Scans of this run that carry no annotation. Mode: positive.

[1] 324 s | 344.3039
93.0663; 8,
95.0871; 6,
105.0350; 16,
109.0982; 7,
149.0551; 15,
149.0827; 9,
172.9452; 7,
191.1252; 8,
194.9751; 6,
225.2232; 12,
226.2162; 8,
239.9996; 6,
278.2818; 16,
283.0235; 17,
284.0388; 10,
285.0387; 9,
288.2635; 6,
289.2728; 10,
289.7608; 5,
291.1346; 6,
305.2750; 6,
307.2263; 6,
308.2952; 100,
308.8557; 7,
309.1535; 3,
309.2373; 6,
309.2994; 34,
325.3091; 6,
326.2993; 15,
326.3224; 9,
327.1422; 6,
327.3068; 12,
333.0653; 2

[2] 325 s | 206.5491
105.0324; 100,
105.0661; 17,
105.0726; 20,
160.9941; 17,
162.0112; 15,
178.9995; 10,
183.0123; 10,
186.0396; 20,
195.0545; 34,
196.0551; 20,
197.0129; 24,
198.0175; 15,
204.0527; 31

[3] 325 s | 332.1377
105.0333; 9,
149.0584; 100,
150.0632; 14,
151.0914; 3,
197.0172; 2,
215.0238; 3,
249.0431; 3,
283.2931; 2,
324.1704; 3

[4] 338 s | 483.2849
89.0600; 49,
103.0736; 83,
117.0910; 43,
131.1061; 41,
133.0888; 35,
145.0846; 20,
147.0993; 45,
161.1166; 34,
175.1372; 18,
177.1100; 30,
191.1306; 31,
205.1399; 27,
207.0527; 23,
219.1186; 30,
223.1459; 44,
236.0918; 19,
245.1535; 34,
293.1935; 30,
296.1873; 24,
299.1792; 24,
329.1929; 26,
427.2537; 19,
447.2578; 26,
480.2935; 69,
480.7931; 75,
481.2933; 100

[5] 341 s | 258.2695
95.8713; 12,
195.9463; 33,
202.8639; 49,
227.2055; 100,
227.2313; 37,
238.2556; 61,
240.2276; 33,
240.2719; 59,
241.2298; 45,
256.2887; 44

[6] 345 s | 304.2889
91.0537; 64,
212.2362; 100,
213.2399; 12,
223.1007; 4,
262.1324; 7,
285.1693; 5,
286.7584; 4

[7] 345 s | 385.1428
84.0802; 3,
101.0575; 4,
119.0835; 3,
129.0577; 3,
177.0741; 4,
214.0453; 3,
223.1346; 11,
224.1347; 3,
225.1526; 7,
241.1457; 17,
242.1576; 3,
243.1605; 12,
259.1629; 7,
261.1744; 17,
262.1819; 3,
267.1663; 4,
269.1814; 3,
277.1568; 3,
279.1856; 12,
283.1445; 3,
287.1888; 46,
288.1894; 8,
289.2043; 3,
305.1395; 3,
305.1992; 34,
306.2034; 4,
323.2082; 3,
324.2129; 4,
349.1328; 15,
367.1454; 100,
367.2187; 4,
368.1515; 23,
369.1408; 5,
373.2511; 3,
375.1365; 4,
383.1366; 3

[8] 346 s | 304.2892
91.0544; 56,
101.9365; 10,
130.0759; 12,
212.2358; 100,
213.2362; 16,
215.1698; 3,
235.1066; 14,
257.1978; 10

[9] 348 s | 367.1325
99.1120; 8,
167.0327; 10,
184.0747; 8,
193.0480; 12,
195.1049; 14,
215.1313; 8,
217.0696; 17,
225.1192; 11,
225.1575; 21,
231.1223; 9,
242.1480; 9,
243.1645; 23,
259.1511; 10,
260.1707; 13,
261.1764; 21,
269.1826; 21,
277.0833; 13,
277.1674; 12,
277.2215; 11,
279.1808; 42,
287.1871; 100,
297.2124; 15,
305.1997; 36,
306.1984; 11,
309.0994; 13,
314.8367; 11,
320.2884; 10,
323.2067; 17,
331.1804; 14,
333.1546; 13,
335.2181; 11,
336.8838; 12,
345.8741; 8,
349.1354; 13,
351.1463; 12,
365.1422; 14

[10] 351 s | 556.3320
80.0545; 48,
89.0571; 61,
99.0789; 34,
115.0743; 37,
117.0892; 98,
131.0490; 31,
131.1107; 100,
133.0863; 31,
134.0910; 33,
147.0977; 36,
177.1067; 61,
191.1266; 62,
203.1653; 32,
205.1427; 30,
235.1497; 30,
245.0627; 30,
245.1524; 33,
247.1500; 47,
253.1544; 58,
274.1829; 35,
285.1651; 29,
301.1756; 31,
309.1877; 46,
359.1987; 34,
373.7037; 33,
390.2521; 32,
401.4372; 38,
432.7696; 29,
484.3127; 30,
546.3644; 61,
548.4884; 41,
553.3325; 43,
553.8326; 43,
553.8752; 78,
553.9970; 32,
554.3396; 70

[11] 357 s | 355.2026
89.0577; 4,
99.1161; 4,
107.0697; 100,
107.1332; 2,
108.0747; 4,
124.9885; 5,
187.0267; 15,
275.2610; 12,
296.2948; 9

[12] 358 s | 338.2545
155.1479; 28,
200.8601; 25,
257.1651; 47,
269.0609; 40,
281.8207; 31,
296.2967; 100,
303.2206; 11,
322.1654; 27,
325.0915; 22

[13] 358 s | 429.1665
103.0715; 4,
167.0378; 4,
225.1468; 8,
228.1198; 5,
231.1081; 5,
235.1295; 5,
243.1528; 3,
255.2350; 4,
261.1724; 7,
270.0412; 4,
272.1474; 4,
313.2024; 8,
314.2095; 7,
324.3911; 4,
327.1611; 5,
331.2146; 21,
342.4203; 5,
346.1862; 5,
347.1843; 3,
348.1983; 5,
349.2354; 6,
350.2349; 3,
393.1725; 10,
393.8291; 3,
394.1714; 4,
395.1679; 5,
409.7356; 4,
411.1711; 100,
411.2768; 7,
412.1755; 12,
412.2529; 5,
413.3047; 4,
420.0002; 3,
423.0725; 4,
427.2333; 10,
427.3012; 6

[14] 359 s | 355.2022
81.0676; 4,
89.0584; 10,
99.1173; 4,
107.0702; 100,
109.0690; 5,
117.0680; 5,
119.0824; 5,
137.0944; 7,
146.0992; 4,
147.1151; 2,
163.1102; 6,
184.8813; 2,
187.0237; 16,
190.9098; 5,
220.2103; 3,
243.2062; 6,
248.1248; 6,
254.8717; 2,
260.8678; 3,
261.2183; 14,
262.2262; 12,
265.1757; 4,
267.1017; 4,
267.2364; 4,
275.2574; 10,
276.2540; 3,
290.8995; 8,
292.8139; 6,
296.2938; 7,
297.2889; 6,
321.2462; 5,
333.2934; 3,
339.1879; 3,
347.2065; 4,
351.7887; 2,
353.2841; 8

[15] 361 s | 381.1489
85.1001; 23,
95.0846; 23,
124.0793; 19,
148.9711; 16,
191.0935; 19,
208.9619; 38,
237.0805; 21,
241.1502; 18,
246.9099; 18,
259.1565; 38,
260.1373; 17,
265.1101; 17,
279.1877; 16,
294.2048; 23,
299.9033; 18,
301.2047; 99,
302.2170; 42,
303.2336; 23,
308.8573; 11,
317.2086; 16,
319.2162; 100,
320.2217; 44,
327.1926; 15,
330.9150; 17,
335.2108; 21,
338.2037; 26,
344.8784; 22,
350.2074; 11,
363.1463; 12,
365.1544; 9,
365.4100; 17,
379.2469; 29

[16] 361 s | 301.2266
95.0856; 25,
103.0378; 32,
104.0411; 21,
121.1008; 29,
123.1151; 23,
135.1160; 55,
139.1122; 30,
149.1279; 25,
164.9993; 4,
180.1804; 11,
185.0508; 29,
191.1759; 23,
191.2082; 32,
209.1909; 100,
227.1995; 83,
231.0852; 23,
245.0425; 17,
265.2697; 30,
283.1082; 24,
283.2300; 83,
284.2771; 24,
285.2639; 28,
301.2277; 4

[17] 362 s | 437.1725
93.0688; 9,
106.0627; 7,
225.1512; 16,
230.1067; 10,
241.1439; 37,
242.1493; 14,
243.1659; 16,
245.1254; 8,
255.2273; 8,
259.1560; 8,
260.1614; 12,
261.1725; 51,
267.1621; 7,
269.1791; 19,
269.2099; 9,
270.1785; 11,
277.1649; 9,
279.1827; 13,
287.1862; 39,
288.1917; 11,
313.2004; 22,
331.2140; 42,
332.2271; 18,
341.2697; 40,
342.2630; 8,
349.2287; 15,
350.2287; 9,
357.2411; 19,
362.7253; 9,
373.2355; 10,
375.2439; 100,
383.1565; 11,
401.1695; 39,
419.1797; 58,
420.1783; 9,
421.2226; 21

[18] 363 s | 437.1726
173.1246; 10,
201.0826; 9,
225.1511; 23,
226.1554; 9,
240.9755; 8,
241.1480; 25,
243.1623; 54,
247.0901; 10,
259.1566; 17,
261.1718; 18,
269.1790; 18,
277.1754; 9,
279.1846; 16,
287.1882; 36,
305.1996; 19,
331.2161; 100,
331.2758; 11,
332.2151; 10,
341.2658; 61,
342.2802; 24,
345.1797; 10,
349.2246; 21,
357.2346; 36,
358.2361; 14,
359.2698; 9,
373.2262; 25,
374.2396; 10,
375.2434; 77,
376.2393; 9,
391.2367; 9,
401.1724; 15,
419.1341; 14,
419.1787; 54,
420.1763; 26,
421.2210; 37,
435.2968; 25

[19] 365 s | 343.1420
105.0328; 17,
163.0745; 100,
164.0767; 8,
296.2938; 23,
297.2949; 8,
298.2968; 3,
341.1638; 2,
341.3534; 37

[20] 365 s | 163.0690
84.9598; 24,
102.9703; 9,
105.0322; 100,
105.0568; 19,
123.9556; 3,
139.8190; 3

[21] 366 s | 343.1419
86.0958; 2,
105.0312; 16,
163.0743; 100,
163.1391; 3,
164.0786; 12,
240.2328; 3,
296.2925; 39,
297.3022; 9,
327.1972; 3,
341.3529; 58

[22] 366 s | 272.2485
109.0997; 100,
151.1430; 23,
186.9486; 7,
207.2073; 26,
212.1362; 19,
229.0265; 26,
253.2177; 80,
254.2157; 22,
256.2124; 33,
270.3342; 31

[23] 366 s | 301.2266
81.0704; 75,
83.1139; 30,
93.0675; 35,
98.1064; 62,
103.0460; 58,
111.1075; 45,
118.0791; 54,
120.9135; 10,
121.0997; 48,
123.1163; 53,
129.0658; 44,
136.1171; 23,
191.1765; 97,
192.0541; 10,
207.0293; 36,
209.1923; 100,
250.8676; 32,
270.8578; 18,
283.2360; 33,
299.3476; 13

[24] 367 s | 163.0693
87.0456; 76,
91.0520; 48,
103.0546; 58,
105.0313; 100,
134.1500; 11,
147.0915; 69

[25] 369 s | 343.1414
105.0342; 9,
121.0991; 3,
163.0741; 100,
164.0790; 8,
183.0312; 3,
201.9481; 4,
211.0683; 2,
296.2931; 32,
297.2988; 8,
298.2988; 3,
341.1761; 2,
341.2032; 3,
341.3515; 43

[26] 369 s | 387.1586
95.0474; 5,
95.0845; 4,
117.0562; 5,
136.9225; 3,
141.1668; 5,
154.9289; 13,
156.9284; 6,
172.9380; 8,
177.1657; 4,
190.9465; 17,
191.1478; 6,
191.9559; 3,
201.1227; 5,
206.9274; 4,
208.9615; 9,
221.1491; 3,
226.2508; 4,
261.1015; 3,
275.8501; 4,
292.9875; 5,
301.2886; 4,
314.8211; 4,
321.2356; 5,
333.1380; 3,
335.1680; 3,
351.1527; 13,
352.1552; 5,
352.8618; 4,
358.7983; 3,
369.1611; 100,
369.3029; 5,
370.1603; 7,
371.1562; 6,
371.1944; 5,
374.3098; 6,
380.0576; 5

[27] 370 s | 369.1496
143.1127; 20,
154.9306; 18,
172.9474; 33,
185.0248; 21,
190.9558; 100,
191.9531; 18,
208.1415; 19,
208.9580; 16,
227.0683; 17,
231.0570; 25,
253.1001; 18,
263.0723; 17,
272.1402; 18,
282.2761; 22,
287.1880; 18,
303.1653; 19,
323.3087; 23,
326.8773; 24,
331.2638; 12,
333.1418; 53,
335.2603; 23,
335.6723; 13,
351.1513; 47,
352.1727; 22,
356.7989; 14,
358.7385; 26,
367.0096; 12,
367.2146; 12,
367.2523; 34,
367.2914; 18,
367.3765; 33

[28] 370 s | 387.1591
107.0838; 17,
127.1446; 11,
161.1325; 12,
172.9449; 41,
190.9513; 27,
191.1352; 12,
212.0575; 13,
263.0729; 10,
272.1675; 9,
272.8410; 10,
283.1269; 4,
284.1503; 8,
287.1894; 10,
289.0560; 15,
296.2878; 9,
331.2100; 14,
333.1322; 15,
351.1507; 31,
353.2558; 9,
358.1916; 18,
359.8754; 8,
364.7556; 3,
365.1666; 11,
369.1591; 100,
369.2869; 12,
370.1663; 23,
371.1715; 11,
371.3066; 13,
385.2319; 27,
385.2727; 24

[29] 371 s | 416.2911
89.0626; 93,
107.0852; 78,
108.0832; 99,
117.0897; 54,
159.0707; 69,
201.1179; 83,
209.1126; 70,
213.0389; 64,
224.0652; 96,
232.0276; 64,
233.0660; 60,
233.1835; 75,
255.7239; 23,
256.2581; 66,
263.0902; 54,
275.1502; 75,
281.1780; 75,
284.9475; 58,
291.2108; 100,
313.0585; 27,
319.0076; 67,
322.1624; 72,
325.3507; 60,
334.8556; 88,
349.2801; 90,
367.2621; 93,
373.4234; 68,
397.2908; 18,
414.2253; 28,
414.3371; 65,
414.4188; 43

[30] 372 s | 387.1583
101.0629; 16,
117.0593; 15,
154.9260; 13,
163.1481; 13,
190.9138; 5,
194.9560; 7,
208.9628; 21,
227.0966; 11,
246.1215; 6,
250.9583; 12,
256.2579; 7,
261.1431; 10,
271.1554; 7,
285.1789; 10,
289.2012; 20,
306.8976; 18,
313.1878; 10,
329.1767; 5,
333.1398; 17,
334.1430; 13,
336.8680; 12,
345.1919; 10,
347.2968; 14,
351.1319; 12,
351.1535; 12,
353.2639; 11,
363.6938; 9,
369.1602; 100,
369.2142; 8,
370.1795; 28,
371.1497; 7,
371.2539; 8,
381.1764; 9,
385.1932; 10,
385.2914; 11,
385.3179; 11

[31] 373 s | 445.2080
89.0649; 9,
177.1299; 10,
193.1410; 9,
202.9600; 67,
211.0667; 11,
220.9706; 100,
222.9643; 17,
229.0764; 15,
245.8687; 12,
247.1919; 12,
263.0745; 9,
265.0928; 10,
271.1471; 13,
271.9214; 12,
315.0984; 14,
315.2401; 9,
333.0999; 90,
334.1322; 14,
335.0980; 15,
347.2935; 11,
360.2069; 10,
363.3136; 8,
374.1291; 9,
376.8019; 8,
383.2930; 9,
384.1663; 9,
388.1529; 9,
390.8571; 16,
405.2523; 10,
426.7463; 10,
426.8815; 9,
433.1349; 8,
439.9085; 13,
443.2652; 9,
443.2892; 11,
443.4527; 17

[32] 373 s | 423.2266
90.0622; 4,
99.0097; 8,
101.0222; 10,
113.1309; 27,
117.0135; 7,
127.0759; 5,
139.1084; 6,
149.1303; 3,
154.0974; 4,
180.9784; 15,
181.0830; 5,
182.0879; 3,
189.1307; 7,
195.1473; 7,
198.9903; 100,
199.9966; 8,
211.1991; 3,
215.0513; 6,
217.0011; 3,
225.1109; 5,
249.2210; 4,
254.8738; 5,
283.1680; 8,
291.2128; 5,
322.3079; 7,
329.2394; 5,
333.2423; 5,
347.1851; 4,
358.2824; 3,
371.2483; 3,
376.8100; 5,
377.1847; 6,
401.1420; 3,
403.1936; 4,
403.9625; 5,
421.0811; 5

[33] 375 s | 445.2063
118.1133; 14,
121.0994; 13,
175.0961; 13,
202.9621; 39,
208.9594; 13,
209.0584; 14,
211.0948; 9,
220.9740; 100,
221.9528; 12,
222.9611; 9,
225.0790; 11,
234.1126; 9,
236.1341; 10,
241.0747; 9,
259.1587; 10,
261.0967; 9,
269.9195; 17,
315.0855; 10,
330.1610; 9,
333.0903; 20,
333.1866; 17,
334.0979; 7,
355.1777; 7,
363.3036; 13,
369.1526; 11,
381.0875; 7,
384.1530; 15,
402.3328; 11,
415.1213; 8,
427.3070; 8,
428.9896; 9,
429.3679; 12,
437.1865; 11,
442.3684; 10,
443.3233; 10,
445.2112; 20

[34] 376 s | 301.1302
187.1537; 80,
245.0773; 75,
247.9153; 100,
254.0899; 90,
263.2322; 52,
270.9199; 88,
280.9050; 63,
281.1406; 69

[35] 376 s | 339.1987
93.0708; 31,
123.0787; 23,
135.1164; 25,
173.0478; 4,
174.0918; 7,
175.1160; 21,
203.1135; 100,
209.0684; 21,
232.0966; 20,
234.9005; 22,
237.7460; 5,
249.0974; 13,
257.1365; 17,
271.1273; 12,
277.2121; 17,
289.1352; 13,
296.2933; 74,
296.7676; 5,
306.0788; 5,
307.1429; 65,
309.1301; 16,
312.8516; 8,
314.1381; 21,
316.1372; 15,
329.1534; 30,
331.1791; 23,
337.1958; 13

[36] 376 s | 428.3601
97.1014; 5,
147.0917; 5,
217.0773; 4,
221.1420; 5,
226.0192; 4,
229.0706; 5,
243.0828; 3,
245.1526; 3,
247.0927; 4,
248.9936; 3,
251.0784; 4,
261.0587; 5,
261.1569; 4,
265.2502; 4,
272.8813; 3,
277.0717; 2,
295.1178; 3,
299.9019; 3,
309.2394; 3,
309.2759; 100,
309.3340; 4,
310.2811; 25,
324.3282; 57,
325.3271; 12,
332.8598; 4,
355.3317; 4,
376.9722; 3,
386.7268; 3,
399.1693; 3,
399.6882; 4,
406.3475; 4,
411.3634; 4,
417.8087; 3,
422.1850; 3,
425.0572; 3

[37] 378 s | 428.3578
149.1314; 5,
154.0591; 3,
207.1673; 2,
217.0775; 3,
240.1286; 4,
259.1713; 7,
285.0569; 4,
291.1234; 3,
294.9219; 3,
309.2761; 100,
310.2773; 19,
312.3571; 5,
324.3255; 41,
325.3257; 3,
362.9863; 4,
401.1648; 2,
403.3133; 2,
409.3348; 8,
411.8948; 4,
416.2073; 3,
419.1530; 4,
426.1850; 5

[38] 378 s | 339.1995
115.0177; 11,
125.0161; 12,
142.9400; 26,
166.0462; 37,
169.1197; 21,
174.0837; 6,
191.0546; 19,
192.9912; 5,
195.1034; 20,
232.1328; 32,
249.1012; 43,
264.1645; 24,
282.1055; 33,
285.1696; 17,
289.1411; 30,
296.2979; 100,
304.8906; 14,
320.1084; 20,
322.2797; 26,
323.2585; 15,
337.0938; 21

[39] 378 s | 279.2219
105.0671; 24,
107.0861; 62,
110.1019; 20,
121.0986; 25,
122.1072; 23,
123.1250; 27,
131.0854; 17,
133.0998; 16,
135.0786; 31,
135.1132; 34,
137.0957; 23,
137.1316; 24,
149.0197; 21,
149.0920; 53,
150.1008; 27,
151.1116; 50,
153.0894; 66,
159.1135; 23,
167.1070; 60,
167.1239; 46,
168.1104; 42,
173.1180; 28,
177.1224; 19,
196.1435; 20,
205.0844; 15,
209.1590; 23,
211.1661; 20,
211.9591; 20,
219.2117; 53,
225.1852; 17,
244.2526; 24,
257.0956; 26,
261.2204; 100,
262.2142; 25,
268.1085; 19,
277.7169; 22

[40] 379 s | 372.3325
129.0570; 3,
245.0750; 4,
245.2254; 2,
268.2613; 4,
271.9223; 3,
276.1679; 3,
283.2627; 100,
284.2694; 13,
290.8505; 4,
299.2712; 3,
304.9688; 4,
308.9022; 2,
331.2347; 2,
335.1880; 3,
336.1862; 6,
348.6833; 3,
353.2037; 3,
353.3118; 2,
355.2617; 3,
356.2139; 2,
363.0667; 3,
368.0219; 3

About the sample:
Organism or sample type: Homo sapiens
Instrument: maXis
Preparation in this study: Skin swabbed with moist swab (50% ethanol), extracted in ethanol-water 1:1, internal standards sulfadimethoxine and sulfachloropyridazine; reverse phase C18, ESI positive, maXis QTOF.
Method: C18 reverse phase, ESI positive, maXis
Material: facial skin swab
Extract: ethanol-water 1:1
Clinical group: healthy
Dataset: Shiseido skin samples
Tags: skin, beauty products
